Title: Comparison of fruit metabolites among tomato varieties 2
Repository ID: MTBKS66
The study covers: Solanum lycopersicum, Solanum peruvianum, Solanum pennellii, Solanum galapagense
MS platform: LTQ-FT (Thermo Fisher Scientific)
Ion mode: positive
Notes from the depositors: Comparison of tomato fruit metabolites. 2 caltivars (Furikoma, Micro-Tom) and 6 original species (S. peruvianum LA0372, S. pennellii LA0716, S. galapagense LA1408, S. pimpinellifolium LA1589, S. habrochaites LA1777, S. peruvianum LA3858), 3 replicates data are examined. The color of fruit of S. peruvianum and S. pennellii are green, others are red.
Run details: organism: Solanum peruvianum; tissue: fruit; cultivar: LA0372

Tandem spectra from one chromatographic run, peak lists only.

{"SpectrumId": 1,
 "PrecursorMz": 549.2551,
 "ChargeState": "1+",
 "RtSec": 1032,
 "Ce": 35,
 "peakList": [[531.228, 100], [417.065, 75], [330.083, 65], [530.153, 64], [386.788, 63], [418.136, 55], [452.234, 53], [523.339, 45], [536.710, 37], [225.088, 37], [513.025, 36], [400.081, 33], [499.092, 30], [207.216, 28], [348.209, 25], [537.343, 24], [461.554, 22], [399.042, 20], [432.102, 15], [528.417, 15], [218.176, 14], [499.889, 14]]}

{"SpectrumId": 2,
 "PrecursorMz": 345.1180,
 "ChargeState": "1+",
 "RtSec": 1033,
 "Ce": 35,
 "peakList": [[328.331, 100], [327.308, 70], [183.067, 44], [299.015, 30], [316.395, 29], [329.831, 19], [336.838, 16], [283.058, 15], [253.716, 14], [336.230, 13], [308.337, 12], [271.233, 12], [222.225, 10], [163.883, 9], [277.088, 9], [322.838, 9], [282.300, 7], [239.298, 7], [294.326, 6], [233.026, 6], [291.229, 5], [311.360, 5]]}

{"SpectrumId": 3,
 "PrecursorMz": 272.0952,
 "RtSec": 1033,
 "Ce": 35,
 "peakList": [[151.106, 100], [254.272, 20], [244.109, 17], [158.127, 7], [148.167, 7], [245.079, 6], [263.176, 4], [255.068, 4], [229.144, 3], [226.955, 3], [251.020, 3], [160.173, 2], [231.281, 2], [234.091, 2], [263.848, 2], [212.104, 2], [210.207, 2], [250.235, 2], [230.211, 2], [253.269, 2], [248.908, 2], [80.985, 1]]}

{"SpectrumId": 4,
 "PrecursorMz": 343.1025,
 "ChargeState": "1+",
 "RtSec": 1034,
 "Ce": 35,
 "peakList": [[325.024, 100], [163.120, 36], [181.133, 7], [334.250, 5], [275.112, 4], [261.099, 3], [282.229, 3], [296.983, 3], [280.183, 2], [298.343, 2], [305.981, 1], [314.742, 1], [334.857, 1], [289.025, 1], [326.311, 1]]}

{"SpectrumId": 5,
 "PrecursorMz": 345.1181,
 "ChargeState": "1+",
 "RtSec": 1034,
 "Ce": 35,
 "peakList": [[328.177, 100], [336.336, 75], [327.154, 39], [293.924, 15], [225.805, 9], [183.132, 9], [339.205, 8], [317.133, 8], [322.269, 7], [316.193, 7], [276.074, 7], [330.038, 6], [298.837, 6], [302.958, 6], [309.380, 6], [276.988, 5], [228.030, 5], [233.204, 4], [229.031, 4], [207.112, 3], [222.081, 3], [203.993, 3]]}

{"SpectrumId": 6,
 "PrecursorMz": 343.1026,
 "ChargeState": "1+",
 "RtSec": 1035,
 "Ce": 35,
 "peakList": [[325.075, 100], [163.103, 45], [333.987, 10], [181.116, 9], [275.122, 4], [316.123, 2], [277.182, 2], [314.820, 2], [334.684, 2], [278.204, 1], [306.973, 1], [279.020, 1], [173.068, 1], [297.103, 1], [289.248, 1], [250.158, 1], [298.176, 1], [279.941, 1], [282.161, 1], [299.832, 1], [321.152, 1], [323.244, 1]]}

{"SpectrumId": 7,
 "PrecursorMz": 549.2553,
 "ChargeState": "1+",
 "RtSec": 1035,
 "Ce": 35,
 "peakList": [[417.122, 100], [530.309, 88], [531.114, 85], [387.021, 80], [207.202, 55], [542.496, 47], [399.236, 40], [418.201, 38], [522.705, 31], [330.183, 29], [536.717, 27], [513.393, 23], [348.215, 22], [512.268, 22], [217.181, 21], [225.146, 20], [381.187, 19], [452.082, 18], [389.004, 18], [436.225, 17], [331.041, 17], [261.158, 15]]}

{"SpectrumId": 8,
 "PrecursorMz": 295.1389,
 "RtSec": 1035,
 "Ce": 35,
 "peakList": [[166.172, 100], [249.031, 30], [277.242, 19], [250.240, 16], [285.948, 7], [259.187, 6], [260.932, 6], [189.114, 6], [278.096, 5], [265.230, 5], [235.146, 5], [267.044, 5], [209.183, 4], [126.963, 4], [163.102, 4], [261.946, 4], [207.166, 4], [232.214, 3], [159.046, 3], [151.196, 3], [230.956, 3], [205.257, 2]]}

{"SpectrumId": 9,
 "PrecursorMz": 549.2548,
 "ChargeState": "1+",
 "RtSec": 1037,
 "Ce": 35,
 "peakList": [[386.940, 100], [207.219, 98], [531.206, 64], [368.831, 38], [530.229, 35], [224.990, 27], [417.089, 22], [189.148, 20], [418.040, 16], [487.406, 15], [514.542, 15], [537.133, 14], [378.271, 12], [399.203, 11], [522.616, 11], [422.823, 10], [349.392, 8], [492.993, 7], [330.196, 7], [515.363, 7], [452.829, 7], [400.272, 7]]}

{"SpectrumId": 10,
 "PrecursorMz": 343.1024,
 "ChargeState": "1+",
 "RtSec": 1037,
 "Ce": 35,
 "peakList": [[324.939, 100], [163.072, 34], [181.153, 14], [334.022, 10], [298.170, 7], [334.774, 5], [261.284, 5], [302.275, 4], [315.024, 3], [325.959, 3], [285.346, 3], [279.131, 3], [299.266, 3], [297.171, 2], [198.791, 2], [272.092, 2], [249.316, 2], [275.292, 2], [96.889, 2], [331.304, 2], [289.129, 2], [234.859, 2]]}

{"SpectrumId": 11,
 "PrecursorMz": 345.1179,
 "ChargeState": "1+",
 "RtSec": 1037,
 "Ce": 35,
 "peakList": [[336.283, 100], [327.244, 24], [328.321, 19], [222.078, 13], [316.295, 12], [321.776, 8], [294.220, 7], [293.305, 7], [310.126, 5], [223.241, 4], [285.297, 3], [214.112, 3], [263.872, 3], [295.087, 3], [225.797, 2], [311.012, 2], [313.913, 2], [239.204, 2], [308.970, 2], [240.293, 2], [301.214, 2], [265.862, 2]]}

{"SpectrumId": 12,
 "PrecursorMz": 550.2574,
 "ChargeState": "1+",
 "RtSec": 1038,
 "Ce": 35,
 "peakList": [[403.261, 100], [430.935, 80], [532.183, 76], [387.671, 38], [514.059, 27], [540.798, 24], [388.435, 21], [532.796, 19], [208.090, 17], [417.147, 15], [512.593, 15], [538.021, 14], [505.279, 14], [510.474, 12], [460.197, 11], [492.386, 11], [434.859, 10], [469.110, 9], [346.232, 9], [207.064, 9], [429.041, 9], [493.258, 9]]}

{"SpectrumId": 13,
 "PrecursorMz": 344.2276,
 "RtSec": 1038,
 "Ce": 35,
 "peakList": [[327.120, 100], [335.689, 10], [325.951, 3], [336.342, 2], [276.003, 2], [315.850, 2], [293.345, 1], [222.254, 1]]}

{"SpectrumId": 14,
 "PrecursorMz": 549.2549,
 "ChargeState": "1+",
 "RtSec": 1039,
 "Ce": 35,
 "peakList": [[207.105, 100], [386.993, 77], [368.841, 27], [531.008, 20], [224.766, 18], [536.859, 8], [189.148, 7], [386.316, 7], [534.334, 5], [450.086, 5], [513.234, 4], [532.092, 4], [476.455, 4], [530.224, 4], [162.915, 3], [444.920, 3], [281.019, 3], [439.528, 3], [452.101, 3], [291.112, 3], [522.778, 3], [535.135, 2]]}

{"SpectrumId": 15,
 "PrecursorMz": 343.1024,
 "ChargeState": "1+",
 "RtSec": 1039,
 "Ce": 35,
 "peakList": [[325.182, 100], [181.170, 70], [324.385, 50], [275.015, 38], [163.114, 29], [261.228, 25], [298.292, 21], [297.284, 20], [325.944, 13], [268.829, 12], [320.221, 11], [280.051, 10], [189.227, 8], [314.200, 8], [329.137, 8], [278.003, 8], [300.075, 7], [328.089, 7], [272.996, 7], [296.270, 7], [294.033, 6], [201.123, 6]]}

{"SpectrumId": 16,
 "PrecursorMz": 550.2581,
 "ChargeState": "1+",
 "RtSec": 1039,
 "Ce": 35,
 "peakList": [[532.124, 100], [431.234, 68], [388.134, 57], [537.870, 56], [211.066, 37], [277.339, 30], [420.099, 29], [540.633, 25], [247.232, 24], [225.073, 24], [383.327, 24], [254.179, 24], [268.963, 23], [527.453, 23], [201.194, 22], [514.410, 21], [541.918, 21], [403.098, 20], [488.363, 19], [535.302, 19], [325.085, 19], [421.956, 18]]}

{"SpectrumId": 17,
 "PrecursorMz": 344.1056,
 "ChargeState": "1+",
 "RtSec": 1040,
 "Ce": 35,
 "peakList": [[327.277, 100], [335.655, 73], [315.788, 17], [222.234, 16], [326.133, 15], [276.107, 12], [310.277, 9], [321.190, 9], [284.094, 6], [165.209, 6], [298.195, 5], [306.846, 5], [147.159, 4], [239.284, 4], [242.183, 3], [182.128, 2], [283.082, 2], [255.119, 2], [262.153, 2], [288.254, 1], [205.183, 1], [336.285, 1]]}

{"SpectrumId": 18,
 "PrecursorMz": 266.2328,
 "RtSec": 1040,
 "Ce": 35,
 "peakList": [[257.956, 100], [238.048, 54], [202.080, 35], [222.178, 23], [249.160, 10], [166.051, 8], [174.113, 8], [238.999, 5], [223.148, 5], [203.100, 4], [167.139, 4], [250.981, 3], [243.239, 2], [119.023, 2], [175.035, 1], [195.028, 1], [208.080, 1], [219.983, 1], [138.122, 1]]}

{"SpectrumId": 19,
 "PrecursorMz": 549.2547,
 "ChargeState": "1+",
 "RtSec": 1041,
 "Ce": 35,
 "peakList": [[207.131, 100], [386.783, 76], [224.980, 64], [530.930, 64], [368.982, 41], [452.231, 21], [536.862, 14], [373.233, 11], [507.843, 10], [523.284, 9], [542.549, 8], [513.352, 8], [493.399, 7], [514.231, 7], [410.222, 7], [462.388, 6], [505.300, 6], [413.091, 6], [533.951, 5], [537.715, 5], [366.167, 5], [367.448, 5]]}

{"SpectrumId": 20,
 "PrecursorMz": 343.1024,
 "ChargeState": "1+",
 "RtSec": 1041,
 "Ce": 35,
 "peakList": [[325.121, 100], [181.025, 73], [275.159, 29], [333.875, 17], [298.237, 13], [335.354, 12], [299.370, 12], [324.162, 12], [268.859, 11], [276.346, 10], [280.228, 10], [274.130, 9], [315.981, 8], [240.266, 8], [278.265, 7], [297.307, 7], [305.117, 5], [301.149, 4], [245.001, 4], [315.184, 4], [217.135, 4], [234.960, 4]]}

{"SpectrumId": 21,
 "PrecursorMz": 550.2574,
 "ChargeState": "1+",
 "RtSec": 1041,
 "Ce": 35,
 "peakList": [[532.148, 100], [523.664, 88], [388.125, 73], [540.802, 63], [460.183, 48], [474.406, 48], [387.045, 38], [207.252, 35], [403.059, 34], [542.130, 32], [370.137, 28], [496.487, 28], [492.885, 25], [484.665, 24], [527.514, 21], [418.312, 21], [533.396, 17], [208.104, 16], [345.962, 15], [518.174, 14], [235.214, 14], [530.931, 13]]}

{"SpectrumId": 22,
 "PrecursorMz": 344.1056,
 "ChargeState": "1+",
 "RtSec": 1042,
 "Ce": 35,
 "peakList": [[327.225, 100], [276.081, 52], [326.262, 42], [165.102, 40], [147.120, 32], [181.963, 7], [302.009, 6], [308.849, 6], [287.943, 5], [308.131, 5], [180.127, 4], [316.140, 4], [315.206, 4], [222.123, 3], [298.202, 3], [248.109, 3], [263.253, 3], [225.186, 3], [299.325, 2], [306.724, 2], [166.047, 2], [313.266, 2]]}

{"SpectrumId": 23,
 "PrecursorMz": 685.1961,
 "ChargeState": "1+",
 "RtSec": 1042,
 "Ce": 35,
 "peakList": [[522.271, 100], [649.145, 45], [591.050, 37], [504.862, 36], [604.280, 33], [487.002, 32], [486.101, 25], [668.347, 21], [458.464, 21], [648.501, 19], [521.275, 19], [429.450, 17], [666.911, 17], [324.824, 16], [359.082, 13], [465.367, 10], [470.287, 9], [369.887, 8], [448.399, 8], [484.026, 8], [397.480, 7], [523.274, 6]]}

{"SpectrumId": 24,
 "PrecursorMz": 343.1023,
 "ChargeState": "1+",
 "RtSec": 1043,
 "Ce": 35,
 "peakList": [[325.119, 100], [181.111, 55], [334.712, 36], [275.040, 30], [163.075, 30], [297.106, 21], [307.203, 8], [221.217, 7], [328.728, 7], [279.739, 7], [326.026, 6], [315.846, 5], [205.227, 4], [326.680, 4], [300.046, 4], [183.085, 4], [290.785, 4], [179.230, 3], [283.158, 3], [299.083, 3], [311.890, 3], [243.186, 3]]}

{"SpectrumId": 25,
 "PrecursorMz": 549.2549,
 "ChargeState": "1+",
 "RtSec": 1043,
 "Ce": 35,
 "peakList": [[530.800, 100], [531.692, 72], [536.739, 70], [386.857, 59], [207.195, 58], [542.515, 35], [522.809, 29], [503.690, 23], [368.880, 19], [455.687, 18], [507.835, 16], [417.385, 16], [373.030, 15], [512.760, 15], [225.012, 15], [343.949, 14], [396.336, 13], [500.563, 12], [498.991, 11], [457.198, 11], [468.931, 11], [452.923, 10]]}

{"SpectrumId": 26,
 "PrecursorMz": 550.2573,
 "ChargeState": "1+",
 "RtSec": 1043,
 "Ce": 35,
 "peakList": [[532.358, 100], [387.989, 46], [514.019, 34], [500.808, 31], [521.542, 30], [453.841, 23], [370.165, 22], [467.999, 22], [403.235, 22], [469.114, 21], [371.245, 21], [498.279, 20], [533.249, 17], [374.188, 17], [461.141, 16], [391.116, 15], [509.061, 15], [291.314, 15], [486.990, 15], [398.148, 15], [399.757, 15], [444.393, 13]]}

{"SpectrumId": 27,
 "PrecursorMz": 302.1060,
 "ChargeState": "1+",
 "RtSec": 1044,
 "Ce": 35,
 "peakList": [[284.197, 100], [293.267, 60], [181.212, 48], [256.196, 41], [171.201, 16], [231.973, 15], [274.104, 15], [224.006, 8], [181.851, 8], [212.116, 8], [244.171, 6], [191.008, 5], [191.987, 5], [246.190, 5], [145.167, 4], [120.932, 4], [151.172, 4], [266.297, 4], [178.103, 4], [166.081, 4], [159.090, 3], [259.934, 3]]}

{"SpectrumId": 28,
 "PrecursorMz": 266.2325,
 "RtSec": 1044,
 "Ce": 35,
 "peakList": [[257.922, 100], [237.971, 37], [202.144, 26], [222.181, 19], [223.213, 5], [203.021, 5], [249.187, 4], [184.119, 3], [166.092, 3], [174.092, 2], [248.219, 2], [175.000, 2], [167.125, 2], [239.232, 1], [220.099, 1], [90.947, 1]]}

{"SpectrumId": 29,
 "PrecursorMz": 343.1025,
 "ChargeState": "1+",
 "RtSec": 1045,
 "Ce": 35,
 "peakList": [[334.755, 100], [325.100, 74], [181.135, 57], [333.842, 36], [297.108, 36], [163.134, 33], [275.089, 30], [324.362, 29], [260.202, 20], [273.733, 19], [211.954, 15], [219.082, 15], [295.955, 13], [144.992, 13], [280.014, 13], [285.130, 12], [237.212, 11], [214.137, 10], [271.314, 9], [307.049, 9], [301.858, 9], [209.207, 8]]}

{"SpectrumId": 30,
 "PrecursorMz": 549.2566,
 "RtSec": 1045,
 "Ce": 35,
 "peakList": [[531.137, 100], [522.823, 54], [493.655, 45], [386.946, 40], [369.052, 34], [513.516, 32], [207.187, 31], [416.090, 29], [482.976, 24], [526.154, 23], [528.887, 21], [459.089, 20], [381.098, 18], [447.966, 17], [542.637, 17], [514.278, 16], [351.089, 16], [487.283, 16], [518.550, 15], [343.824, 15], [512.844, 15], [453.111, 15]]}

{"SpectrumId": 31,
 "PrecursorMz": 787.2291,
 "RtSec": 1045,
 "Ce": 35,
 "peakList": [[317.125, 100], [625.118, 96], [479.063, 94], [640.843, 47], [768.457, 22], [606.807, 8], [763.200, 6], [769.461, 6], [463.055, 6], [445.134, 4], [382.946, 4], [461.191, 3], [641.457, 3], [425.254, 2], [230.072, 2], [753.739, 2], [728.238, 2], [487.340, 2], [662.437, 2], [705.219, 2], [257.033, 2], [722.529, 1]]}

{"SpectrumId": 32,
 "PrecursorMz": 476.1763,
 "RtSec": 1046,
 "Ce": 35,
 "peakList": [[279.161, 100], [165.021, 59], [147.156, 51], [308.901, 38], [326.740, 33], [207.065, 29], [189.124, 27], [312.160, 15], [261.112, 15], [344.024, 15], [296.878, 14], [243.038, 13], [258.892, 12], [294.949, 10], [149.967, 8], [326.137, 6], [458.251, 5], [171.133, 5], [241.105, 4], [440.489, 3], [277.102, 3], [314.118, 3]]}

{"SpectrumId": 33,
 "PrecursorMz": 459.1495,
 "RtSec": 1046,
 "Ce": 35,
 "peakList": [[441.089, 100], [413.166, 43], [450.550, 36], [416.082, 30], [397.336, 29], [293.335, 25], [315.120, 19], [362.798, 19], [427.416, 18], [282.810, 15], [422.981, 13], [437.370, 13], [387.328, 12], [402.250, 11], [442.034, 11], [338.219, 10], [415.044, 10], [372.153, 10], [309.197, 10], [439.011, 8], [319.988, 7], [407.399, 7]]}

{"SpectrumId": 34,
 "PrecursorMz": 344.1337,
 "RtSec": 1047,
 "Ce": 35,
 "peakList": [[165.037, 100], [147.075, 81], [309.143, 13], [180.066, 12], [182.089, 9], [327.170, 9], [326.109, 6], [275.978, 3], [335.045, 2], [162.114, 1], [335.837, 1]]}

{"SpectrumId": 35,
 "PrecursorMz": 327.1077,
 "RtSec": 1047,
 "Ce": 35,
 "peakList": [[250.941, 100], [309.113, 33], [284.125, 32], [165.130, 23], [133.170, 16], [175.013, 15], [283.243, 12], [233.188, 11], [281.025, 10], [215.218, 7], [177.134, 7], [163.087, 6], [317.797, 5], [261.188, 5], [239.231, 4], [99.036, 4], [310.114, 4], [164.107, 4], [202.122, 3], [299.269, 3], [228.134, 3], [265.141, 3]]}

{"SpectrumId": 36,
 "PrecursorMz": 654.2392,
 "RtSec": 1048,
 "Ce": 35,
 "peakList": [[330.232, 100], [442.430, 29], [608.345, 26], [514.934, 19], [492.341, 18], [636.124, 18], [523.165, 15], [587.188, 14], [422.144, 14], [477.933, 12], [623.957, 10], [195.006, 9], [630.864, 8], [622.338, 8], [518.495, 7], [592.622, 7], [641.897, 7], [233.216, 7], [455.213, 6], [458.466, 6], [563.780, 6], [474.706, 6]]}

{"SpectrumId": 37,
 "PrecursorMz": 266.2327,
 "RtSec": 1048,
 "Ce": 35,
 "peakList": [[238.060, 100], [258.297, 95], [201.956, 49], [222.141, 44], [166.007, 15], [223.150, 12], [249.060, 9], [239.030, 7], [167.095, 7], [248.130, 7], [250.808, 5], [173.959, 5], [220.104, 5], [230.025, 3], [221.005, 2], [195.041, 2], [168.985, 2], [184.230, 2], [175.193, 2], [137.959, 1], [225.182, 1]]}

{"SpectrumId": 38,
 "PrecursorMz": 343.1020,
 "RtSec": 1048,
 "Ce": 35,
 "peakList": [[325.159, 100], [275.102, 25], [335.265, 22], [326.232, 16], [297.263, 16], [163.186, 15], [314.694, 12], [262.201, 10], [237.985, 9], [254.029, 9], [180.891, 9], [320.334, 9], [307.227, 9], [308.242, 8], [256.757, 8], [255.166, 7], [208.223, 7], [165.176, 7], [316.023, 6], [216.849, 6], [299.123, 5], [239.139, 5]]}

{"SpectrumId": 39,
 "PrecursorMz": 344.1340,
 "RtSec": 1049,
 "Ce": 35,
 "peakList": [[165.051, 100], [147.101, 68], [309.172, 10], [180.181, 10], [182.076, 8], [327.221, 3], [326.213, 3], [119.147, 2], [335.349, 1], [276.130, 1]]}

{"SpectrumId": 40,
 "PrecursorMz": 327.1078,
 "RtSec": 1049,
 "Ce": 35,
 "peakList": [[250.979, 100], [309.199, 50], [284.098, 42], [165.000, 21], [175.135, 21], [283.189, 20], [133.091, 19], [270.169, 12], [129.014, 8], [280.999, 8], [147.132, 8], [99.052, 7], [245.209, 6], [221.065, 6], [229.178, 6], [215.124, 6], [233.011, 6], [239.288, 6], [177.184, 5], [253.007, 5], [285.784, 5], [246.235, 5]]}

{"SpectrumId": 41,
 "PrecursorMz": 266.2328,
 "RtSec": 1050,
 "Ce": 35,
 "peakList": [[258.289, 100], [237.989, 77], [222.237, 47], [202.061, 47], [248.283, 12], [249.079, 8], [223.229, 7], [239.007, 7], [167.077, 6], [195.117, 5], [174.126, 4], [166.069, 4], [203.192, 4], [243.161, 4], [220.142, 3], [206.046, 3], [250.983, 3], [225.042, 2], [129.034, 2], [221.052, 1], [185.054, 1], [224.111, 1]]}

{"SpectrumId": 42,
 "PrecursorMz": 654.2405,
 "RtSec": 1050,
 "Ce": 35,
 "peakList": [[636.299, 100], [330.284, 47], [377.154, 37], [442.199, 37], [495.307, 36], [522.933, 31], [449.450, 28], [608.122, 28], [521.971, 26], [550.314, 25], [621.232, 25], [492.111, 25], [594.363, 24], [479.062, 22], [443.732, 21], [554.026, 20], [338.967, 19], [599.942, 18], [405.863, 17], [518.537, 16], [622.363, 15], [606.045, 15]]}

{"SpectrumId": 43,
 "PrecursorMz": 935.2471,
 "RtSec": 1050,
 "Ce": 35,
 "peakList": [[773.055, 100], [303.182, 75], [465.053, 22], [611.007, 2], [916.476, 2]]}

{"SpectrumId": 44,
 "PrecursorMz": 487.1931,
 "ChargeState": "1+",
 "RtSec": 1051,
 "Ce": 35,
 "peakList": [[325.188, 100], [469.291, 7], [307.141, 5], [478.337, 4], [454.401, 3], [441.036, 3], [380.944, 2], [451.343, 1], [303.094, 1], [375.299, 1], [291.163, 1], [433.027, 1], [363.229, 1]]}

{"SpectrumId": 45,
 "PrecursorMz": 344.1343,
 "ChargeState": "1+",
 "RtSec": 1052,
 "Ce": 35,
 "peakList": [[165.037, 100], [147.090, 69], [308.975, 16], [180.148, 12], [181.986, 9], [327.210, 4], [326.333, 3], [275.947, 2]]}

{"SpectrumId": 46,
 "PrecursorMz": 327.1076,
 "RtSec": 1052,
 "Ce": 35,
 "peakList": [[309.134, 100], [250.971, 62], [284.030, 32], [175.019, 21], [317.954, 19], [165.200, 14], [282.931, 12], [307.169, 10], [228.089, 7], [281.162, 7], [239.205, 7], [291.091, 6], [233.072, 5], [147.062, 5], [215.217, 5], [177.127, 5], [163.176, 4], [271.310, 4], [99.040, 4], [192.226, 4], [253.940, 4], [191.157, 3]]}

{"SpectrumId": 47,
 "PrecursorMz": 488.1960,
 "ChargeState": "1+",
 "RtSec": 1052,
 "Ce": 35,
 "peakList": [[326.205, 100], [325.286, 41], [470.285, 26], [442.019, 10], [306.092, 8], [407.119, 7], [428.051, 7], [452.362, 6], [308.182, 6], [456.296, 5], [260.105, 4], [381.095, 4], [306.974, 4], [453.171, 4], [467.310, 4], [440.948, 3], [213.263, 3], [395.383, 3], [226.016, 2], [427.381, 2], [191.992, 2], [385.326, 2]]}

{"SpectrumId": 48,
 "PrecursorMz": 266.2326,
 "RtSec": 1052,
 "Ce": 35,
 "peakList": [[258.298, 100], [237.968, 92], [222.220, 46], [202.027, 31], [166.075, 13], [248.083, 13], [223.053, 11], [167.151, 11], [239.006, 6], [202.952, 5], [249.194, 5], [208.186, 4], [119.004, 3], [174.003, 3], [123.114, 3], [250.984, 3], [220.116, 3], [144.037, 2], [164.918, 2], [221.079, 2], [138.095, 2], [174.931, 2]]}

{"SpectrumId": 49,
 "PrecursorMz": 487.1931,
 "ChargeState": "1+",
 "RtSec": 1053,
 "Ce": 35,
 "peakList": [[325.143, 100], [307.239, 4], [469.219, 4], [441.062, 4], [406.081, 1], [438.281, 1]]}

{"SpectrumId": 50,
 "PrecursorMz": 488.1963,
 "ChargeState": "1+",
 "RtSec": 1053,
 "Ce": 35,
 "peakList": [[326.155, 100], [469.997, 53], [325.066, 51], [478.772, 21], [471.150, 20], [367.435, 16], [452.074, 15], [434.260, 13], [303.228, 12], [396.104, 11], [442.275, 11], [422.405, 11], [450.072, 10], [459.815, 7], [307.320, 6], [444.150, 6], [399.284, 6], [297.139, 6], [308.314, 6], [339.305, 6], [457.330, 6], [309.124, 4]]}

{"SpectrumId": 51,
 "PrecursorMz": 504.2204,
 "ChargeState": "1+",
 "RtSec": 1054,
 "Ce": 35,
 "peakList": [[486.461, 100], [487.316, 34], [495.483, 21], [342.229, 20], [465.908, 17], [200.123, 16], [422.658, 12], [457.876, 12], [443.687, 10], [414.332, 9], [324.304, 9], [398.342, 9], [350.022, 8], [341.259, 8], [163.158, 8], [475.236, 7], [474.270, 7], [450.220, 7], [295.312, 6], [494.551, 6], [430.522, 6], [166.179, 5]]}

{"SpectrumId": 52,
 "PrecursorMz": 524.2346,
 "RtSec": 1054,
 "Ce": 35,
 "peakList": [[165.209, 100], [506.165, 6], [443.226, 5], [515.912, 2], [507.044, 2], [423.953, 2], [488.668, 2], [434.258, 2], [472.049, 1], [327.272, 1], [466.269, 1], [512.668, 1]]}

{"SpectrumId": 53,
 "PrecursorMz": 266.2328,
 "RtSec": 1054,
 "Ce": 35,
 "peakList": [[257.855, 100], [237.997, 50], [201.978, 24], [222.197, 19], [248.165, 10], [249.057, 9], [166.176, 6], [223.231, 6], [208.136, 4], [167.099, 4], [184.133, 3], [228.770, 3], [250.139, 3], [206.246, 3], [238.896, 3], [194.930, 2], [174.073, 2], [220.169, 2], [221.069, 2], [203.031, 2], [224.930, 2], [138.057, 2]]}

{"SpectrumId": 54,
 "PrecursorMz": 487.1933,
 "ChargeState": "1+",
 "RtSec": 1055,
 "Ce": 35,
 "peakList": [[325.241, 100], [441.085, 5], [307.288, 5], [469.135, 5], [443.182, 2], [477.710, 1], [451.175, 1], [288.919, 1], [425.804, 1], [410.130, 1]]}

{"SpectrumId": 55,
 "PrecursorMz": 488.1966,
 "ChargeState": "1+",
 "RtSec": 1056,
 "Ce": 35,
 "peakList": [[326.155, 100], [470.185, 68], [325.213, 54], [306.018, 25], [442.162, 23], [367.236, 20], [290.165, 18], [434.521, 14], [405.903, 13], [163.009, 13], [399.164, 13], [370.794, 11], [341.248, 10], [427.709, 10], [307.236, 8], [432.078, 8], [421.789, 7], [424.101, 7], [330.964, 7], [197.119, 6], [381.145, 6], [478.795, 6]]}

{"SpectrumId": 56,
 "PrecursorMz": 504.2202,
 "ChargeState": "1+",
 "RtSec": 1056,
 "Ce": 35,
 "peakList": [[486.121, 100], [466.349, 24], [416.084, 19], [405.221, 14], [398.773, 14], [397.738, 13], [199.980, 11], [422.923, 11], [486.949, 10], [468.325, 9], [325.315, 8], [413.906, 8], [319.983, 7], [389.299, 7], [385.234, 6], [475.362, 6], [301.239, 6], [396.296, 6], [231.283, 6], [256.321, 5], [375.077, 5], [409.928, 5]]}

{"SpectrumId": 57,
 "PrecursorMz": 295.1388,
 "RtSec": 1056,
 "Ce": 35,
 "peakList": [[249.007, 100], [250.112, 58], [277.026, 43], [259.086, 33], [163.057, 15], [191.061, 14], [278.027, 13], [235.173, 11], [267.037, 10], [173.226, 9], [175.172, 7], [199.170, 6], [231.178, 5], [126.988, 5], [95.021, 4], [190.102, 4], [208.196, 4], [285.981, 3], [260.972, 3], [251.150, 3], [185.146, 3], [130.167, 3]]}

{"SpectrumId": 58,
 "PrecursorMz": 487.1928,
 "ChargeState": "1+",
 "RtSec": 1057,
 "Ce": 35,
 "peakList": [[325.157, 100], [469.111, 14], [440.889, 7], [307.159, 6], [163.103, 3], [311.308, 2], [353.234, 2], [323.380, 2], [451.660, 2], [289.298, 2], [478.303, 1], [366.300, 1], [287.701, 1], [433.523, 1]]}

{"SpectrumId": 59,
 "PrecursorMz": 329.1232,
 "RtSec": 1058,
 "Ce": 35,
 "peakList": [[252.964, 100], [167.185, 83], [311.176, 80], [250.926, 54], [174.947, 32], [285.007, 21], [283.181, 20], [286.131, 19], [176.971, 15], [320.044, 13], [187.143, 12], [301.220, 11], [283.999, 11], [233.015, 8], [162.984, 8], [99.110, 8], [221.239, 6], [312.270, 5], [288.196, 5], [302.064, 5], [297.010, 4], [209.233, 4]]}

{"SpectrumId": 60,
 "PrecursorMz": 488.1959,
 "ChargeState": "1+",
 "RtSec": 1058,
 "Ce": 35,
 "peakList": [[470.201, 100], [326.152, 95], [288.088, 32], [325.284, 28], [306.035, 26], [308.036, 20], [367.140, 18], [471.099, 17], [270.190, 17], [451.241, 16], [442.067, 16], [261.054, 12], [323.259, 12], [425.235, 11], [427.710, 10], [181.187, 8], [163.183, 8], [357.223, 8], [359.338, 8], [452.328, 8], [243.057, 6], [341.242, 6]]}

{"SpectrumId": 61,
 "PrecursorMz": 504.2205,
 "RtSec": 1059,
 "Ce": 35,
 "peakList": [[486.141, 100], [494.570, 20], [328.204, 16], [420.183, 13], [411.800, 12], [351.124, 12], [488.837, 11], [446.137, 11], [466.246, 10], [342.293, 10], [340.226, 9], [495.215, 9], [360.702, 9], [366.383, 9], [479.454, 9], [375.227, 9], [397.761, 7], [352.922, 7], [426.256, 7], [371.302, 7], [247.174, 7], [354.300, 7]]}

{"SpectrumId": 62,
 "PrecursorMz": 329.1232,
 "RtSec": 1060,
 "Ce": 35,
 "peakList": [[167.074, 100], [252.937, 97], [311.088, 61], [251.056, 54], [174.900, 21], [286.230, 16], [176.924, 14], [284.169, 13], [191.223, 10], [285.118, 10], [299.143, 10], [293.010, 9], [233.117, 8], [283.204, 8], [313.382, 7], [287.841, 7], [271.135, 6], [187.128, 6], [304.102, 5], [301.060, 5], [290.271, 5], [99.040, 5]]}

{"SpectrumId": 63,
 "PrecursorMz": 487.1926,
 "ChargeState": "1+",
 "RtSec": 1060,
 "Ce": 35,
 "peakList": [[469.128, 100], [325.280, 35], [163.030, 16], [307.157, 13], [440.949, 9], [322.202, 8], [451.175, 8], [366.013, 7], [464.396, 5], [408.744, 5], [443.234, 5], [180.980, 5], [323.766, 5], [273.319, 5], [306.096, 4], [419.246, 4], [268.171, 4], [469.893, 4], [380.155, 3], [312.167, 3], [478.460, 3], [339.001, 3]]}
